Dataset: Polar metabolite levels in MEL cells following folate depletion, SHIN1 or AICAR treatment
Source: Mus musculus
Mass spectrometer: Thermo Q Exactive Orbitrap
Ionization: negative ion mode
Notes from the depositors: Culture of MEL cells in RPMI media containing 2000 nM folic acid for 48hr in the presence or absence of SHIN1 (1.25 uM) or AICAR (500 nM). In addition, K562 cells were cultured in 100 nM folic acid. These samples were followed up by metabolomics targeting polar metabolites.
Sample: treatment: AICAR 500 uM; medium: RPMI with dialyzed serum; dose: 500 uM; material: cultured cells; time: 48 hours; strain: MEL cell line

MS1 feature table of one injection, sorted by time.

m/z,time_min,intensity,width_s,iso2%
172.958,5.81,4.7e5,10,-
372.970,5.86,1.2e5,73,-
123.902,5.86,7.6e4,125,-
88.004,5.89,5.8e5,65,-
256.046,5.89,4.2e5,60,-
346.041,5.89,3.1e5,43,-
206.067,5.89,1.9e5,39,-
112.988,5.89,1.6e5,10,-
388.052,5.89,8.3e4,59,-
184.061,5.89,7.9e4,19,-
270.061,5.91,1.4e5,29,-
198.954,5.91,8.4e4,127,-
373.041,5.94,4.9e5,45,-
171.041,5.94,2.6e5,17,-
130.092,5.98,1.0e5,19,-
141.019,6.01,1.5e5,16,-
159.030,6.03,2.3e5,25,-
198.040,6.08,2.2e5,84,-
261.061,6.08,2.1e5,35,-
201.040,6.08,8.6e4,42,-
130.051,6.08,8.3e4,16,-
169.062,6.10,1.6e5,89,-
333.063,6.10,1.0e5,12,-
237.025,6.10,9.8e4,50,-
383.046,6.13,9.7e5,20,-
203.019,6.13,4.1e5,7,-
221.030,6.13,3.7e5,9,-
377.054,6.13,3.7e5,16,-
275.057,6.13,2.6e5,17,-
413.057,6.13,2.5e5,7,-
319.047,6.13,2.4e5,7,-
188.020,6.13,2.1e5,101,-
363.074,6.13,1.3e5,9,-
433.079,6.13,1.1e5,29,-
158.009,6.13,1.1e5,10,-
154.051,6.13,1.1e5,72,-
412.073,6.13,1.0e5,27,-
178.043,6.13,9.7e4,24,-
141.006,6.13,8.6e4,59,-
130.082,6.13,6.9e4,17,-
